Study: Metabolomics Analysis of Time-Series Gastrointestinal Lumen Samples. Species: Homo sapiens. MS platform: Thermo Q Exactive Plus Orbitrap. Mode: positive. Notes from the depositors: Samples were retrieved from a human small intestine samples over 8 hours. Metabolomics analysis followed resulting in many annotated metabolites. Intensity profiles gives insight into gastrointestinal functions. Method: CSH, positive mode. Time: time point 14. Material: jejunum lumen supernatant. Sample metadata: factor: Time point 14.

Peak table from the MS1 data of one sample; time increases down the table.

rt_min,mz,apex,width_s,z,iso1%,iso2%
12.69,731.8464,2.0e5,1,-,-,-
12.69,629.8649,1.7e5,2,-,-,-
12.69,964.7899,1.5e5,2,-,-,-
12.69,621.8791,1.4e5,2,-,-,-
12.69,1042.8058,8.2e5,2,-,-,-
12.69,736.8600,7.6e5,2,-,-,-
12.69,872.8369,6.6e5,1,-,-,-
12.69,1110.7944,6.5e5,3,-,-,-
12.69,804.8482,6.1e5,2,-,-,-
12.69,429.2419,4.8e5,4,1,42,-
12.69,948.8170,2.9e5,2,-,-,-
12.69,880.8306,2.8e5,2,-,-,-
12.69,194.1295,2.2e5,2,-,-,-
12.69,825.8419,2.1e5,1,-,-,-
12.69,178.1234,2.0e5,3,-,-,-
12.69,247.1671,1.7e5,3,-,-,-
12.69,812.8411,1.4e5,2,-,-,-
12.69,242.9265,1.4e5,5,-,-,-
12.69,710.8584,1.3e5,2,-,-,-
12.70,214.1454,6.7e5,1,-,-,-
12.70,200.0746,4.1e5,57,-,-,-
12.70,173.0791,3.9e5,9,-,-,-
12.70,138.1283,2.6e5,9,-,-,-
12.70,140.0688,2.5e5,11,-,-,-
12.70,220.1680,1.9e5,5,-,-,-
12.71,488.9577,6.2e5,2,-,-,-
12.71,556.9456,5.6e5,2,-,-,-
12.71,258.0986,5.4e5,3,-,-,-
12.71,187.0583,5.4e5,3,-,-,-
12.71,624.9330,3.5e5,3,-,-,-
12.71,536.8804,2.8e5,2,-,-,-
12.71,692.9212,2.6e5,1,-,-,-
12.71,896.8849,2.5e5,2,-,-,-
12.71,808.8309,2.2e5,3,-,-,-
12.71,242.0854,1.3e5,2,-,-,-
12.71,157.0841,1.2e5,3,-,-,-
12.72,284.9945,6.0e5,3,-,-,-
12.72,198.9574,5.6e5,2,-,-,-
12.72,420.9699,4.7e5,2,-,-,-
12.72,264.9296,4.3e5,2,-,-,-
12.72,666.9218,2.6e5,2,-,-,-
12.72,258.1508,2.0e5,9,-,-,-
12.72,352.9819,1.9e5,2,-,-,-
12.72,214.0646,1.8e5,4,-,-,-
12.72,214.0331,7.9e5,4,-,-,-
12.72,128.9540,5.7e5,2,-,-,-
12.72,400.9049,3.8e5,2,-,-,-
12.72,468.8925,3.5e5,2,-,-,-
12.72,332.9172,2.5e5,2,-,-,-
12.72,604.8682,2.3e5,3,-,-,-
12.73,172.2067,4.8e5,2,-,-,-
12.73,740.8443,3.4e5,3,-,-,-
12.73,672.8558,2.6e5,4,-,-,-
12.73,876.8198,1.2e5,3,-,-,-
12.74,608.8794,8.2e5,5,-,-,-
12.74,196.2200,1.3e5,8,-,-,-
12.75,540.8917,7.5e5,5,-,-,-
12.75,472.9039,6.6e5,5,-,-,-
12.75,854.8292,2.0e5,3,-,-,-
12.75,786.8422,1.7e5,5,-,-,-
12.75,812.8420,1.5e5,2,-,-,-
12.75,718.8534,1.3e5,5,-,-,-
12.75,676.8668,3.9e5,4,-,-,-
12.75,186.2225,2.6e5,3,-,-,-
12.75,488.8744,2.0e5,7,-,-,-
12.75,598.8501,1.3e5,6,-,-,-
12.76,602.8622,1.8e5,9,-,-,-
12.76,556.8629,1.6e5,6,-,-,-
12.77,670.8501,1.5e5,6,-,-,-
12.77,214.0365,4.1e5,7,-,-,-
12.80,492.8859,1.9e5,12,-,-,-
12.80,164.9212,1.5e5,8,-,-,-
12.81,135.1021,5.8e5,8,-,-,-
12.81,216.9237,2.0e5,10,-,-,-
12.81,214.1446,4.0e5,10,-,-,-
12.83,534.8748,2.3e5,10,-,-,-
12.85,135.1021,5.9e5,5,-,-,-
12.86,198.1784,2.0e5,2,-,-,-
12.90,198.1786,2.1e5,2,-,-,-
12.91,135.1021,5.5e5,7,-,-,-
12.93,214.1508,3.7e5,6,-,-,-
